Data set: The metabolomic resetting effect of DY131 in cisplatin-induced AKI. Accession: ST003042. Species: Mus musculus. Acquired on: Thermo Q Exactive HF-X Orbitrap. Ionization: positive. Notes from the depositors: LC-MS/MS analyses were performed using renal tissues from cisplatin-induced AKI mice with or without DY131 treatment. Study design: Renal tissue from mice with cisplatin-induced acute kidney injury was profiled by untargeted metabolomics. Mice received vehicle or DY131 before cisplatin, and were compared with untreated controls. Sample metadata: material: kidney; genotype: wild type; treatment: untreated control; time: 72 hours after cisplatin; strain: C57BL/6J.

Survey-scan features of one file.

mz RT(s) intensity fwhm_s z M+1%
251.1 473 2.7e4 27 - -
263.1 473 2.3e4 5 - -
661.1 474 1.3e5 5 1 20
310.2 474 6.1e4 39 - -
256.3 474 4.6e4 5 - -
304.2 474 4.4e4 6 - -
199.2 474 4.0e4 77 - -
213.1 474 3.2e4 7 - -
677.1 474 2.3e4 4 - -
486.1 475 1.3e5 5 - -
663.1 475 1.1e5 4 - -
229.1 475 8.2e4 8 1 16
815.1 475 6.5e4 4 - -
176.0 475 5.6e4 8 - -
269.1 475 1.6e4 8 - -
80.0 475 6.1e4 10 - -
303.0 475 2.9e4 9 - -
373.9 475 2.5e4 7 - -
307.0 475 1.1e4 5 - -
288.3 476 1.8e5 8 - -
281.0 476 6.1e4 7 - -
390.1 476 1.8e4 4 - -
274.1 477 1.5e5 6 - -
631.1 477 1.5e5 4 - -
372.1 477 4.5e4 7 - -
299.1 477 2.5e4 6 - -
272.1 477 2.4e4 4 - -
416.9 477 2.1e4 5 - -
81.0 477 1.3e4 6 - -
483.0 478 4.3e4 7 - -
296.0 478 4.0e4 5 - -
197.1 478 1.5e4 7 - -
242.0 479 8.3e4 6 - -
478.1 479 4.5e4 16 - -
201.0 479 2.8e4 16 - -
191.1 479 2.5e4 9 - -
208.2 480 3.0e5 29 1 16
253.1 480 1.7e5 5 1 13
198.1 480 1.5e5 11 - -
450.0 480 8.5e4 5 - -
119.1 480 6.1e4 7 - -
276.2 480 2.9e4 5 - -
291.1 480 2.4e4 6 - -
326.2 480 2.4e4 24 - -
512.0 480 2.1e4 4 - -
216.1 480 1.9e4 6 - -
82.1 481 2.6e5 15 - -
679.1 481 2.6e5 5 1 23
319.2 481 1.0e5 8 - -
80.0 481 9.0e4 23 - -
272.2 481 4.7e4 5 - -
419.3 481 3.2e4 26 - -
317.0 481 2.9e4 11 - -
207.2 481 2.4e4 27 - -
362.0 482 2.0e5 11 - -
194.1 482 9.8e4 70 - -
569.1 482 3.8e4 6 - -
158.1 482 3.7e4 40 - -
168.1 482 3.3e4 17 - -
200.1 482 3.2e4 18 - -
219.1 483 3.3e5 6 - -
155.0 483 3.0e5 6 - -
164.0 483 1.5e5 10 - -
494.2 483 6.6e4 6 - -
368.0 483 3.8e4 6 - -
495.1 483 3.6e4 4 - -
244.0 483 3.6e4 11 - -
490.1 483 2.9e4 8 - -
628.1 483 2.1e4 6 - -
322.2 483 2.0e4 6 - -
327.1 484 3.1e5 4 - -
424.1 484 9.8e4 5 - -
377.1 484 8.0e4 4 - -
487.1 484 7.5e4 5 - -
305.0 484 7.1e4 7 - -
367.0 484 6.7e4 6 - -
505.1 484 4.3e4 4 - -
183.1 484 4.0e4 8 - -
536.2 484 2.7e4 17 - -
177.1 484 2.5e4 13 - -
179.1 484 2.4e4 18 - -
530.8 485 1.4e5 4 - -
531.3 485 6.0e4 5 - -
209.2 485 4.1e4 7 - -
197.2 485 1.5e4 8 - -
261.2 486 1.1e5 6 - -
561.2 486 7.5e4 5 - -
220.0 486 7.2e4 8 - -
444.0 486 5.6e4 8 - -
470.2 486 4.9e4 6 - -
281.1 486 4.0e4 4 - -
285.1 486 3.9e4 6 - -
191.1 486 2.1e4 8 - -
107.1 486 2.0e4 20 - -
288.3 487 1.8e5 7 - -
321.1 487 1.4e5 8 - -
389.1 487 9.6e4 6 - -
138.0 487 8.3e4 10 - -
320.1 487 5.1e4 7 - -
413.0 487 4.1e4 5 - -
228.2 487 3.6e4 11 - -
175.1 487 2.0e4 8 - -
263.1 488 1.6e5 4 - -
856.1 488 5.7e4 5 - -
352.1 488 3.2e4 7 - -
303.0 488 2.8e4 9 - -
312.1 488 2.1e4 8 - -
408.2 488 1.8e4 6 - -
133.1 488 1.4e4 10 - -
332.2 488 2.7e4 6 - -
469.1 488 2.4e4 5 - -
292.1 489 1.5e5 4 - -
212.0 489 9.1e4 5 - -
140.1 489 4.4e4 13 - -
202.1 489 2.0e4 13 - -
291.1 490 2.7e5 5 - -
276.1 490 1.7e5 5 - -
227.1 490 6.4e4 9 - -
214.0 490 5.8e4 7 - -
115.1 490 2.6e4 7 - -
405.0 491 3.7e4 4 - -
339.0 491 2.9e4 5 - -
134.0 491 2.7e4 10 - -
425.0 492 2.9e5 6 1 37
278.1 492 6.8e4 4 - -
441.0 492 5.8e4 17 - -
311.2 492 1.8e4 6 - -
443.0 493 1.3e5 6 - -
209.2 493 5.0e4 21 - -
284.2 493 5.0e4 10 - -
370.1 495 1.3e5 8 - -
799.1 495 8.8e4 5 - -
605.8 495 7.2e4 4 - -
205.1 496 2.3e5 6 - -
240.1 496 2.2e5 14 - -
325.1 496 4.7e4 8 - -
304.1 497 3.0e5 13 - -
99.0 497 2.6e5 12 - -
166.0 497 2.0e5 8 - -
140.0 497 1.6e5 12 - -
399.1 498 2.0e5 13 - -
141.1 498 1.4e5 92 - -
427.1 498 1.1e5 5 - -
342.0 498 9.6e4 6 - -
366.1 498 6.1e4 12 - -
381.0 499 1.7e5 4 - -
260.2 499 1.1e5 6 - -
208.2 500 3.7e5 26 - -
183.4 500 3.4e5 9 - -
184.8 500 3.2e5 8 - -
340.0 500 1.2e5 12 - -
225.2 500 1.1e5 44 - -
329.2 500 7.1e4 5 - -
155.1 500 4.6e4 21 - -
405.0 501 3.5e5 4 - -
238.1 501 1.9e5 6 - -
598.0 501 1.4e5 6 - -
211.0 502 1.0e5 17 - -
198.1 502 5.4e4 9 - -
312.0 502 9.1e4 5 - -
652.0 502 7.8e4 7 - -
289.2 502 7.4e4 7 - -
816.1 502 7.1e4 3 - -
82.1 502 6.8e4 23 - -
85.1 502 3.1e4 4 - -
105.1 502 2.8e4 5 - -
365.0 503 9.7e4 4 - -
565.0 503 6.1e4 3 - -
255.1 503 5.4e4 7 - -
167.1 503 3.1e4 111 - -
274.2 504 1.9e5 6 - -
292.0 504 6.6e4 5 - -
411.1 504 5.4e4 4 - -
315.1 504 3.3e4 4 - -
272.1 505 5.6e4 5 - -
182.1 505 3.9e4 113 - -
298.2 506 2.6e4 5 - -
290.1 506 2.6e4 8 - -
396.1 506 1.6e4 4 - -
550.0 507 3.0e5 5 - -
508.0 507 1.6e5 5 - -
174.1 507 8.3e4 24 - -
460.0 507 4.0e4 4 - -
270.2 507 3.8e4 8 - -
150.1 507 3.6e4 25 - -
253.1 507 3.1e4 5 - -
887.1 507 2.3e4 7 - -
256.1 508 1.5e5 11 - -
284.2 508 2.9e4 6 - -
119.1 508 2.4e4 18 - -
281.1 508 1.9e4 6 - -
254.0 509 1.2e5 6 - -
350.1 509 1.2e5 6 - -
332.1 509 1.2e5 7 - -
328.2 509 3.3e4 8 - -
414.2 509 3.0e4 8 - -
301.1 509 2.4e4 7 - -
353.2 509 2.3e4 6 - -
178.0 509 1.6e4 7 - -
425.0 510 1.4e5 6 1 27
324.2 510 3.3e4 6 - -
273.0 510 2.9e4 8 - -
164.1 510 2.2e4 18 - -
276.2 511 8.7e4 5 - -
224.1 511 5.7e4 39 - -
256.3 511 5.0e4 37 - -
183.4 511 4.3e4 7 - -
316.2 511 3.7e4 4 - -
368.1 511 3.0e4 9 - -
321.0 511 2.2e4 11 - -
282.2 511 1.2e4 9 - -
265.1 512 2.4e5 10 - -
379.0 512 1.6e5 3 - -
485.1 512 1.4e5 5 - -
744.1 512 1.0e5 3 1 25
99.1 512 6.7e4 27 - -
223.1 512 4.7e4 9 - -
580.0 512 4.6e4 4 - -
423.1 512 2.8e4 7 - -
306.1 512 2.0e4 9 - -
134.1 512 1.7e4 26 - -
209.2 513 4.3e4 7 - -
502.3 513 2.5e4 4 - -
507.1 513 2.1e4 9 - -
295.2 513 1.9e4 6 - -
464.1 514 1.5e5 5 - -
407.1 514 3.3e4 15 - -
200.1 514 2.7e4 5 - -
160.1 514 2.5e4 23 - -
165.0 515 1.9e5 45 - -
391.1 515 7.2e4 4 - -
893.5 515 4.8e4 5 - -
277.1 515 4.5e4 16 - -
271.1 515 2.7e4 8 - -
505.0 515 2.3e4 8 - -
566.0 516 1.7e5 3 - -
458.0 516 8.0e4 5 - -
412.1 516 3.5e4 7 - -
323.2 516 2.2e4 19 - -
394.1 517 2.9e5 5 - -
759.1 517 2.9e4 4 - -
363.1 517 1.7e5 4 - -
461.1 517 5.8e4 3 - -
479.1 517 3.6e4 3 - -
322.2 517 2.1e4 46 - -
288.3 518 1.7e5 22 - -
189.1 518 3.2e4 6 - -
259.2 519 8.0e4 11 1 24
442.7 519 2.7e4 4 - -
213.2 519 2.3e4 112 - -
179.1 519 1.6e4 7 - -
153.1 520 1.2e5 10 - -
178.1 520 2.3e4 73 - -
408.2 520 2.2e4 11 - -
285.1 521 1.3e5 10 - -
133.1 521 8.3e4 13 - -
189.1 521 6.3e4 5 - -
375.2 522 9.6e4 3 - -
205.2 522 5.8e4 18 - -
1037.2 522 5.5e4 4 - -
1036.9 522 5.2e4 7 - -
1036.5 522 2.9e4 5 - -
177.1 522 2.4e4 10 - -
253.1 522 1.2e4 6 - -
948.7 523 1.5e5 4 - -
948.2 523 1.3e5 4 1 64
948.5 523 1.3e5 5 - -
948.0 523 6.1e4 4 - -
159.1 523 3.8e4 6 - -
284.2 523 2.2e4 16 - -
288.3 525 1.7e5 8 - -
105.1 525 1.9e4 21 - -
484.3 526 2.3e5 4 1 25
664.8 526 5.3e4 5 - -
200.1 527 6.3e4 8 - -
80.0 527 4.7e4 28 - -
665.3 527 3.6e4 6 - -
179.1 527 1.5e4 5 - -
305.1 528 1.0e4 9 - -
163.1 529 1.1e5 12 - -
237.2 529 7.6e4 48 - -
197.1 529 4.2e4 6 - -
279.7 529 3.1e4 10 - -
380.9 529 1.3e4 9 - -
267.1 529 1.2e4 20 - -
214.1 529 9.2e3 10 - -
328.7 530 1.1e5 5 - -
158.1 530 7.7e4 12 - -
320.2 530 4.3e4 24 - -
329.2 530 3.5e4 5 - -
284.2 530 2.2e4 65 - -
179.1 530 1.7e4 5 - -
373.9 530 1.5e4 28 - -
244.1 531 3.5e4 18 - -
260.0 531 3.1e4 21 - -
255.1 531 1.2e4 8 - -
610.2 531 1.1e4 21 - -
288.3 532 1.9e5 9 - -
165.0 532 1.9e5 10 - -
548.8 532 2.9e4 4 - -
198.1 532 1.9e4 92 - -
221.1 532 1.9e4 15 - -
191.1 533 4.0e4 11 - -
290.2 533 1.1e4 21 - -
260.2 534 1.4e5 6 - -
200.1 534 4.9e4 74 - -
155.1 534 3.2e4 82 - -
301.2 535 5.5e4 4 - -
310.2 536 7.5e4 35 - -
325.2 536 2.4e4 17 - -
179.1 536 2.2e4 4 - -
257.1 536 1.7e4 20 - -
74.1 537 5.2e4 57 - -
174.1 537 3.4e5 8 - -
878.6 537 9.8e4 5 - -
289.2 537 2.6e4 4 - -
891.3 537 2.3e4 11 - -
210.2 537 2.0e4 40 - -
129.1 538 8.6e4 22 - -
976.1 538 7.4e4 4 - -
976.3 538 5.3e4 5 - -
798.9 538 5.0e4 4 - -
810.6 538 4.0e4 4 - -
891.8 538 3.9e4 5 - -
879.0 538 3.6e4 5 - -
179.1 538 2.0e4 6 - -
299.2 538 9.4e3 8 - -
225.2 539 9.6e4 22 - -
891.5 539 3.0e4 4 - -
990.4 539 2.1e4 7 - -
202.1 540 2.4e4 101 - -
196.0 540 1.6e4 31 - -
216.1 540 1.2e4 7 - -
847.0 540 1.2e4 7 - -
307.2 541 8.3e3 7 - -
209.2 542 6.8e4 28 - -
244.2 542 2.2e4 40 - -
420.3 542 1.2e4 10 - -
215.1 542 1.1e4 11 - -
165.0 543 2.0e5 7 - -
434.7 543 1.5e5 5 - -
435.2 543 6.0e4 6 - -
297.1 543 1.9e4 40 - -
279.2 543 8.9e3 7 - -
491.8 545 1.8e5 4 - -
492.3 545 9.3e4 4 - -
144.1 545 5.0e4 93 - -
325.2 545 2.6e4 8 - -
278.1 546 1.6e4 35 - -
427.7 547 1.2e5 6 - -
428.2 547 6.1e4 5 - -
408.2 547 2.2e4 30 - -
72.1 547 7.1e3 5 - -
165.0 548 1.9e5 11 - -
385.7 548 6.1e4 4 - -
193.1 548 4.2e4 6 - -
386.2 548 3.4e4 4 - -
117.1 548 2.8e4 14 - -
426.0 548 2.3e4 28 - -
292.2 548 1.9e4 19 - -
294.2 548 1.6e4 16 - -
262.9 548 1.4e4 36 - -
484.8 549 1.1e5 4 - -
225.2 549 9.0e4 5 - -
236.1 549 7.7e4 83 - -
266.1 549 3.3e4 9 - -
419.3 549 3.2e4 107 - -
323.2 549 2.9e4 69 - -
205.1 549 2.3e4 9 - -
309.2 549 1.8e4 92 - -
210.2 549 1.6e4 12 - -
279.0 549 1.1e4 44 - -
214.6 550 5.5e4 6 - -
302.8 550 2.9e4 6 - -
346.1 550 1.9e4 89 - -
196.1 550 8.7e3 10 - -
310.2 551 8.0e4 14 - -
186.1 551 5.8e4 8 - -
74.1 551 5.8e4 16 - -
215.1 551 1.4e4 28 - -
179.1 552 1.0e5 6 - -
238.2 552 3.3e4 74 - -
177.1 552 2.4e4 21 - -
179.6 552 1.9e4 6 - -
81.1 552 8.8e3 21 - -
307.2 552 8.3e3 9 - -
225.2 553 9.3e4 7 - -
199.6 553 1.8e4 7 - -
199.1 554 9.8e4 8 - -
242.2 554 2.6e4 56 - -
337.1 555 6.3e4 131 - -
234.1 555 3.2e4 10 - -
292.2 555 1.4e4 11 - -
345.1 555 1.1e4 11 - -
74.1 555 5.1e4 4 - -
80.0 556 4.4e4 44 - -
177.1 556 2.0e4 8 - -
298.2 556 1.7e4 11 - -
380.9 556 9.3e3 7 - -
220.1 556 8.0e3 12 - -
